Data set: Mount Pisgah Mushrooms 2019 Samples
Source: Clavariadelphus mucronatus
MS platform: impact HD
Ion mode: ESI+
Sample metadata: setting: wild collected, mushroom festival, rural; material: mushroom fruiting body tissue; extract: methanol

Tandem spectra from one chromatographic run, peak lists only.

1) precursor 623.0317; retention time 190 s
289.931, 7% | 331.944, 10% | 333.942, 4% | 351.949, 8%
373.956, 4% | 393.963, 20% | 395.960, 4% | 413.971, 11%
415.966, 12% | 455.982, 16% | 457.976, 5% | 475.991, 21%
477.985, 34% | 540.004, 90% | 541.006, 10% | 558.016, 30%
623.032, 100%

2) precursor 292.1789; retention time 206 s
91.027, 7% | 105.048, 11% | 107.061, 5% | 120.057, 5%
130.039, 11% | 131.015, 5% | 132.058, 100% | 147.036, 5%
148.059, 8% | 151.089, 5% | 272.246, 9%

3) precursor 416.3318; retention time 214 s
97.036, 2% | 97.075, 3% | 99.054, 2% | 102.065, 14%
109.075, 3% | 125.072, 3% | 243.074, 2% | 416.332, 100%

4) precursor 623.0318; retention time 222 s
289.933, 5% | 331.946, 8% | 351.951, 8% | 393.965, 17%
413.971, 11% | 415.966, 10% | 455.983, 15% | 457.978, 5%
475.989, 17% | 477.985, 29% | 540.004, 87% | 541.006, 10%
558.016, 24% | 623.032, 100%

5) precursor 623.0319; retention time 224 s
269.925, 4% | 289.931, 6% | 331.946, 9% | 333.941, 4%
351.951, 7% | 393.965, 19% | 413.971, 11% | 415.967, 11%
455.984, 19% | 457.979, 5% | 475.991, 21% | 477.986, 35%
540.004, 92% | 541.010, 9% | 558.015, 28% | 623.032, 100%

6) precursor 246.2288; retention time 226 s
70.033, 4% | 85.073, 2% | 88.048, 15% | 89.050, 2%
102.065, 8% | 106.060, 15% | 107.061, 3% | 109.074, 1%
139.027, 3% | 183.053, 2% | 184.189, 2% | 198.107, 3%
202.199, 3% | 228.215, 26% | 229.169, 2% | 229.219, 4%
244.196, 2% | 246.229, 100%

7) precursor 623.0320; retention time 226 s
289.933, 5% | 331.944, 9% | 351.952, 5% | 393.964, 17%
413.973, 10% | 415.967, 13% | 455.985, 14% | 457.978, 5%
475.991, 16% | 477.986, 31% | 540.004, 80% | 541.006, 10%
558.016, 27% | 623.032, 100%

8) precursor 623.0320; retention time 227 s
269.925, 4% | 289.931, 7% | 329.949, 4% | 331.943, 11%
351.952, 7% | 353.946, 5% | 373.957, 5% | 393.963, 17%
413.971, 11% | 415.967, 11% | 455.982, 17% | 457.979, 5%
475.989, 16% | 477.985, 33% | 540.004, 80% | 541.008, 9%
558.016, 27% | 623.032, 100%

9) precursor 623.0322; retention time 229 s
289.931, 7% | 331.946, 8% | 351.950, 6% | 353.950, 4%
393.964, 15% | 413.971, 12% | 415.966, 12% | 455.982, 15%
475.989, 19% | 477.986, 31% | 540.004, 79% | 541.008, 8%
558.015, 24% | 623.032, 100%

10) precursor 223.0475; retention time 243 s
102.942, 8% | 107.061, 8% | 116.907, 8% | 137.076, 9%
147.094, 7% | 151.006, 10% | 176.963, 8% | 189.008, 7%
190.982, 100% | 191.990, 10% | 192.983, 9% | 207.016, 98%
208.994, 84% | 209.994, 19% | 210.996, 12%

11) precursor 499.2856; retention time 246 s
337.194, 4% | 399.196, 4% | 497.279, 16% | 499.285, 100%

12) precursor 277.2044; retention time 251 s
79.025, 6% | 88.048, 4% | 93.042, 5% | 102.065, 6%
106.060, 7% | 107.063, 7% | 256.247, 6% | 257.254, 23%
274.262, 15% | 275.266, 100%

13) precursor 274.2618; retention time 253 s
70.034, 4% | 88.048, 10% | 102.065, 3% | 105.043, 1%
106.060, 9% | 212.222, 1% | 213.067, 1% | 230.236, 3%
256.250, 17% | 257.254, 3% | 274.261, 100%

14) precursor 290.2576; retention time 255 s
88.048, 13% | 118.061, 10% | 242.233, 100% | 243.237, 15%
272.246, 5% | 290.258, 37%

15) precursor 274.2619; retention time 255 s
70.034, 3% | 84.931, 4% | 88.049, 6% | 102.065, 3%
106.060, 8% | 171.007, 3% | 212.222, 4% | 230.227, 4%
233.112, 3% | 256.251, 24% | 274.262, 100%

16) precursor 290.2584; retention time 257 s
74.032, 5% | 81.005, 5% | 88.048, 18% | 116.045, 14%
118.064, 5% | 242.233, 100% | 243.234, 10% | 290.258, 33%

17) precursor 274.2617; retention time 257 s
86.033, 5% | 100.048, 19% | 254.234, 100% | 255.239, 19%
256.249, 12% | 272.246, 16% | 274.260, 47%

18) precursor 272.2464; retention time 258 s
72.052, 7% | 86.031, 8% | 88.047, 11% | 95.061, 6%
100.050, 27% | 112.966, 5% | 149.052, 5% | 152.987, 4%
212.220, 6% | 254.234, 100% | 255.238, 18% | 256.253, 12%
272.247, 12%

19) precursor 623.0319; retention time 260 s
269.926, 4% | 289.933, 4% | 331.944, 8% | 351.952, 7%
393.964, 17% | 413.970, 13% | 415.967, 10% | 455.984, 15%
457.982, 5% | 475.991, 21% | 477.986, 34% | 478.988, 4%
540.004, 82% | 541.006, 8% | 558.014, 26% | 623.032, 100%

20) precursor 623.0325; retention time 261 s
289.931, 5% | 290.915, 4% | 291.928, 4% | 331.944, 10%
351.952, 8% | 353.947, 4% | 393.963, 20% | 395.959, 4%
413.970, 10% | 415.968, 11% | 455.983, 20% | 457.980, 5%
475.990, 17% | 477.985, 32% | 540.004, 86% | 541.006, 12%
558.015, 30% | 623.032, 100%

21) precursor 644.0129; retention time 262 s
277.211, 7% | 333.192, 100% | 334.201, 23% | 335.207, 19%
349.163, 13% | 355.177, 10% | 367.178, 5% | 369.197, 5%
644.007, 33%

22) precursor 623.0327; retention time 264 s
289.932, 4% | 331.945, 8% | 351.951, 6% | 393.965, 18%
413.972, 11% | 415.966, 13% | 455.982, 16% | 457.978, 5%
475.991, 15% | 477.985, 31% | 540.004, 78% | 541.008, 8%
558.015, 27% | 559.016, 4% | 623.032, 100%

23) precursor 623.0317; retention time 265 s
289.931, 8% | 331.943, 10% | 351.953, 8% | 353.947, 4%
373.959, 5% | 393.964, 21% | 395.959, 4% | 413.971, 12%
415.965, 12% | 455.983, 16% | 457.977, 5% | 475.989, 18%
477.986, 31% | 478.979, 4% | 540.004, 87% | 541.006, 8%
558.013, 28% | 623.032, 100%

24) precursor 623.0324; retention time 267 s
289.930, 5% | 331.945, 8% | 351.953, 5% | 393.964, 13%
395.959, 4% | 413.972, 9% | 415.969, 10% | 455.984, 13%
457.980, 5% | 475.988, 15% | 477.987, 26% | 540.004, 74%
541.008, 7% | 558.016, 26% | 623.032, 100%

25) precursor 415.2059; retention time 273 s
91.026, 4% | 107.060, 9% | 119.061, 100% | 120.065, 11%
135.058, 16%

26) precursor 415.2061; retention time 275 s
101.047, 5% | 107.060, 9% | 119.062, 100% | 120.066, 6%
135.058, 22% | 155.084, 5% | 209.061, 6% | 217.059, 5%
247.072, 6% | 262.167, 15% | 351.174, 6% | 357.190, 20%

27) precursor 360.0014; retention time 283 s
109.078, 100% | 280.092, 60% | 323.226, 76% | 341.243, 60%
358.199, 60%

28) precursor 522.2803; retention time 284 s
88.011, 8% | 98.958, 8% | 154.989, 15% | 173.001, 15%
245.212, 5% | 263.224, 12% | 337.264, 100% | 338.268, 28%
350.260, 14% | 351.263, 4%

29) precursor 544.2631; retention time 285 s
120.942, 13% | 176.974, 8% | 194.985, 20% | 207.981, 31%
337.264, 47% | 338.268, 7% | 377.258, 8% | 439.217, 27%
440.221, 6% | 457.228, 100% | 458.230, 25% | 459.235, 6%
473.193, 13% | 474.195, 4% | 544.262, 32%

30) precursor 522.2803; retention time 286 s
81.042, 5% | 88.012, 10% | 95.058, 8% | 98.958, 11%
106.025, 4% | 109.076, 4% | 123.092, 5% | 154.990, 17%
173.001, 18% | 245.212, 4% | 263.223, 11% | 337.264, 100%
338.268, 26% | 350.259, 13%

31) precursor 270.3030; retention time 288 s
85.075, 4% | 106.059, 4% | 136.037, 3% | 186.203, 27%
270.302, 100%

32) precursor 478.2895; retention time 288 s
154.988, 5% | 173.000, 6% | 216.046, 4% | 263.224, 7%
306.270, 15% | 337.221, 5% | 337.265, 100% | 338.267, 24%

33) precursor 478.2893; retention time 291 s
95.056, 5% | 105.044, 4% | 109.076, 4% | 119.061, 4%
133.080, 4% | 154.991, 5% | 163.129, 5% | 306.267, 18%
307.272, 7% | 337.265, 100% | 338.268, 24%

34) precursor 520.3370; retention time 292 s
86.068, 4% | 104.081, 24% | 124.976, 6% | 184.055, 100%
185.057, 5% | 502.327, 5% | 520.336, 13%

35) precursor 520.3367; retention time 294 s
104.081, 31% | 124.975, 6% | 184.055, 100% | 337.264, 14%
502.324, 5% | 520.332, 11%

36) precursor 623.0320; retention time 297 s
269.925, 5% | 287.936, 4% | 289.931, 5% | 331.944, 11%
351.951, 9% | 353.945, 5% | 393.965, 19% | 395.962, 4%
413.971, 13% | 415.966, 12% | 455.983, 18% | 457.978, 6%
475.990, 20% | 477.986, 35% | 540.004, 82% | 541.007, 11%
558.015, 28% | 623.032, 100%

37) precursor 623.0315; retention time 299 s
289.931, 5% | 331.943, 8% | 351.952, 7% | 353.947, 5%
393.963, 15% | 413.970, 12% | 415.967, 10% | 455.982, 16%
475.991, 23% | 477.985, 30% | 478.984, 4% | 540.004, 84%
541.006, 10% | 558.016, 28% | 623.032, 100%

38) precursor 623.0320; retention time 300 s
289.931, 5% | 290.915, 4% | 291.927, 4% | 331.944, 11%
333.939, 4% | 351.953, 6% | 353.947, 5% | 393.964, 21%
413.970, 11% | 415.966, 12% | 455.984, 16% | 457.981, 4%
475.989, 18% | 477.984, 33% | 540.005, 91% | 541.007, 12%
558.015, 29% | 623.032, 100%

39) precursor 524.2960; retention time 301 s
83.057, 8% | 88.011, 10% | 98.958, 8% | 135.093, 5%
154.989, 21% | 173.002, 7% | 247.226, 5% | 265.239, 7%
266.244, 5% | 337.265, 12% | 338.271, 4% | 339.281, 100%
340.283, 31% | 352.275, 16% | 522.357, 6%

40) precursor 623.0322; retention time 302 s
289.933, 5% | 291.927, 4% | 331.943, 9% | 351.951, 8%
353.949, 4% | 373.956, 4% | 393.963, 17% | 395.960, 4%
413.971, 11% | 415.967, 11% | 455.982, 16% | 457.980, 5%
475.990, 21% | 477.986, 33% | 540.004, 83% | 541.007, 9%
558.014, 23% | 623.032, 100%

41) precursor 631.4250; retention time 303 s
317.168, 46% | 318.171, 10% | 319.214, 4% | 335.180, 100%
336.185, 21% | 337.221, 4% | 353.192, 66% | 354.196, 13%

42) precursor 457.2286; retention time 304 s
81.041, 5% | 95.059, 5% | 109.076, 3% | 120.942, 14%
133.079, 2% | 176.973, 5% | 194.985, 38% | 337.265, 56%
338.269, 13% | 359.246, 8% | 377.259, 13% | 378.264, 3%
439.218, 14% | 440.222, 4% | 457.227, 100%

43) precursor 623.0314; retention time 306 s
125.968, 4% | 289.933, 5% | 331.943, 7% | 333.939, 4%
351.951, 7% | 353.947, 6% | 393.964, 18% | 413.970, 11%
415.968, 10% | 455.982, 19% | 457.982, 5% | 475.989, 19%
477.985, 35% | 478.986, 5% | 540.004, 86% | 541.008, 10%
558.016, 29% | 623.032, 100%

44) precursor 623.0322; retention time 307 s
289.932, 6% | 290.917, 5% | 331.944, 11% | 333.939, 4%
351.952, 8% | 393.965, 19% | 413.970, 10% | 415.966, 13%
455.985, 16% | 457.979, 5% | 475.992, 20% | 477.986, 32%
478.989, 4% | 540.005, 89% | 541.008, 9% | 558.015, 29%
559.020, 4% | 623.032, 100%

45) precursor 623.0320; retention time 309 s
289.931, 4% | 331.944, 8% | 351.950, 5% | 369.186, 4%
393.965, 16% | 413.973, 9% | 415.967, 11% | 455.983, 14%
475.990, 14% | 477.985, 28% | 540.004, 73% | 541.007, 10%
558.017, 23% | 623.032, 100%

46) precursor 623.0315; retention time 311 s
289.932, 4% | 331.945, 8% | 351.953, 7% | 353.947, 5%
393.965, 18% | 413.972, 9% | 415.965, 9% | 455.981, 12%
457.981, 6% | 475.989, 15% | 477.985, 31% | 540.003, 79%
541.005, 10% | 558.017, 25% | 623.032, 100%

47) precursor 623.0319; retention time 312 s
289.933, 5% | 331.946, 10% | 351.952, 6% | 353.947, 4%
393.965, 16% | 395.963, 4% | 413.970, 9% | 415.967, 10%
455.982, 14% | 457.979, 5% | 475.990, 16% | 477.985, 29%
540.003, 83% | 541.008, 9% | 558.016, 25% | 623.032, 100%

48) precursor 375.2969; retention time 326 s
69.039, 9% | 157.080, 29% | 169.084, 12% | 193.082, 11%
195.100, 27% | 207.098, 14% | 208.105, 11% | 209.114, 18%
211.132, 15% | 221.115, 18% | 223.132, 23% | 234.130, 13%
235.133, 46% | 236.139, 12% | 249.149, 63% | 250.156, 66%
251.162, 30% | 375.297, 100%

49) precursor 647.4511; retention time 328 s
335.210, 73% | 336.213, 17% | 647.449, 100%

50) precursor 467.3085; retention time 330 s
381.040, 2% | 409.304, 2% | 464.298, 3% | 465.298, 10%
467.308, 100%

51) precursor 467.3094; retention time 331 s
233.138, 9% | 236.141, 5% | 448.280, 4% | 465.291, 17%
467.309, 100%

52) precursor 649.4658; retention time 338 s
236.981, 3% | 317.203, 3% | 333.229, 5% | 335.211, 55%
336.214, 11% | 337.162, 3% | 337.227, 27% | 339.236, 2%
507.335, 3% | 647.450, 51% | 649.466, 100%

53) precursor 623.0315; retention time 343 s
289.932, 6% | 290.914, 5% | 291.928, 5% | 331.944, 8%
351.952, 8% | 353.947, 5% | 393.966, 21% | 413.972, 12%
415.967, 12% | 455.983, 18% | 457.980, 6% | 475.990, 20%
477.986, 33% | 478.985, 4% | 540.005, 84% | 541.006, 11%
558.015, 27% | 623.032, 100%

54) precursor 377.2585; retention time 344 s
95.057, 4% | 157.079, 8% | 183.099, 5% | 195.099, 6%
209.119, 5% | 223.133, 10% | 234.123, 4% | 235.133, 14%
237.147, 6% | 249.149, 6% | 250.153, 14% | 251.166, 8%
319.186, 4% | 337.197, 7% | 375.294, 13% | 377.257, 100%

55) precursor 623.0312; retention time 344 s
269.922, 4% | 289.931, 6% | 291.928, 5% | 331.944, 11%
351.952, 7% | 393.963, 20% | 395.958, 4% | 413.972, 13%
415.966, 11% | 455.984, 14% | 457.978, 5% | 475.990, 18%
477.986, 38% | 540.004, 93% | 541.009, 9% | 558.015, 25%
623.032, 100%

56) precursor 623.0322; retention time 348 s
269.924, 4% | 289.932, 7% | 331.946, 10% | 351.950, 7%
393.964, 19% | 395.959, 5% | 413.969, 12% | 415.968, 12%
455.983, 16% | 457.979, 5% | 475.989, 14% | 477.986, 35%
478.986, 4% | 540.004, 86% | 541.007, 8% | 558.015, 30%
559.021, 4% | 623.032, 100%

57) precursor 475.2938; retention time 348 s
251.034, 100% | 252.036, 18% | 307.099, 72% | 308.098, 23%
363.163, 67% | 364.167, 20% | 365.167, 7% | 419.222, 7%
461.196, 6% | 473.341, 8%

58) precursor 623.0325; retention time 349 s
125.967, 5% | 289.933, 7% | 331.944, 11% | 351.951, 11%
353.948, 5% | 393.965, 22% | 413.971, 17% | 415.966, 11%
455.983, 19% | 457.976, 5% | 475.989, 20% | 477.986, 31%
478.986, 5% | 540.004, 86% | 541.005, 9% | 558.015, 34%
559.022, 5% | 623.031, 100%

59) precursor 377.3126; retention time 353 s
93.043, 4% | 107.058, 6% | 142.056, 5% | 149.111, 10%
157.081, 100% | 158.085, 10% | 159.096, 45% | 160.099, 8%
171.097, 8% | 237.149, 4% | 251.165, 6% | 253.183, 5%
377.313, 70%

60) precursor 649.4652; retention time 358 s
82.916, 3% | 134.980, 5% | 263.126, 3% | 281.124, 4%
295.307, 4% | 335.208, 19% | 337.224, 15% | 353.259, 6%
375.254, 3% | 647.446, 6% | 649.466, 100%

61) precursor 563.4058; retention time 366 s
301.166, 18% | 545.392, 100% | 546.397, 45% | 547.403, 9%
561.388, 8% | 563.406, 38%

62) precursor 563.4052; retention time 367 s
301.164, 17% | 543.386, 5% | 545.395, 100% | 546.397, 56%
547.401, 6% | 560.534, 4% | 561.390, 9% | 563.405, 53%

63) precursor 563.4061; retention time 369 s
545.394, 90% | 546.398, 36% | 547.404, 6% | 563.404, 100%

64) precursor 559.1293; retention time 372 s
158.943, 4% | 176.010, 4% | 181.069, 4% | 301.204, 6%
357.057, 6% | 545.395, 6% | 557.381, 4% | 559.130, 100%

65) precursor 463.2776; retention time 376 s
119.062, 4% | 131.026, 4% | 176.050, 4% | 184.964, 4%
355.215, 34% | 356.220, 13% | 463.277, 100%

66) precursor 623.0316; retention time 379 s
287.936, 4% | 289.932, 4% | 290.915, 4% | 331.944, 9%
351.952, 7% | 353.949, 4% | 393.965, 17% | 413.969, 12%
415.966, 10% | 455.983, 15% | 475.990, 17% | 477.986, 29%
478.989, 4% | 540.004, 85% | 541.009, 7% | 558.017, 25%
623.033, 100%

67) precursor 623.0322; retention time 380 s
269.926, 5% | 289.933, 6% | 331.945, 14% | 351.951, 8%
371.963, 5% | 373.954, 5% | 393.964, 24% | 395.962, 5%
413.970, 14% | 415.965, 13% | 455.982, 21% | 457.978, 6%
475.990, 21% | 477.985, 37% | 540.004, 95% | 541.008, 11%
558.017, 34% | 623.031, 100%

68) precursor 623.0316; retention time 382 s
269.926, 5% | 289.932, 6% | 290.917, 5% | 291.928, 7%
331.944, 11% | 351.953, 7% | 353.948, 6% | 393.963, 22%
413.970, 15% | 415.966, 13% | 455.984, 23% | 457.979, 5%
475.989, 24% | 477.985, 35% | 540.004, 98% | 541.004, 8%
558.014, 35% | 623.031, 100%

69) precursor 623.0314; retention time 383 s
289.932, 5% | 290.917, 4% | 291.929, 4% | 331.944, 7%
351.951, 5% | 353.947, 5% | 373.958, 4% | 393.965, 16%
413.970, 11% | 415.968, 11% | 455.983, 15% | 457.982, 6%
475.989, 17% | 477.985, 30% | 540.004, 78% | 541.005, 8%
558.015, 26% | 623.032, 100%

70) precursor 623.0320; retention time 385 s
289.932, 7% | 311.938, 4% | 331.944, 12% | 351.951, 8%
353.947, 5% | 393.965, 20% | 413.970, 13% | 415.968, 13%
455.983, 15% | 457.979, 5% | 475.991, 21% | 477.985, 33%
540.004, 88% | 541.005, 10% | 558.016, 28% | 623.031, 100%

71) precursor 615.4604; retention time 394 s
162.030, 4% | 235.040, 4% | 283.041, 4% | 286.989, 5%
317.196, 15% | 335.211, 35% | 336.211, 7% | 355.065, 4%
356.066, 6% | 540.007, 6% | 599.466, 6% | 613.341, 7%
613.445, 13% | 615.458, 100%

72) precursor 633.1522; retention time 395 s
123.016, 2% | 162.029, 2% | 181.069, 1% | 184.871, 2%
299.052, 1% | 355.060, 1% | 357.187, 1% | 629.469, 1%
631.453, 2% | 633.152, 100%

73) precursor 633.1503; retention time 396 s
159.096, 6% | 163.130, 7% | 176.044, 5% | 193.064, 5%
300.054, 6% | 532.410, 5% | 631.377, 5% | 631.449, 11%
633.151, 100%

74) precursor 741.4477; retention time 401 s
81.042, 3% | 109.073, 3% | 124.912, 8% | 142.926, 6%
163.986, 3% | 461.198, 40% | 462.210, 8% | 599.498, 15%
600.508, 9% | 601.522, 3% | 603.539, 4% | 739.443, 3%
741.446, 100%
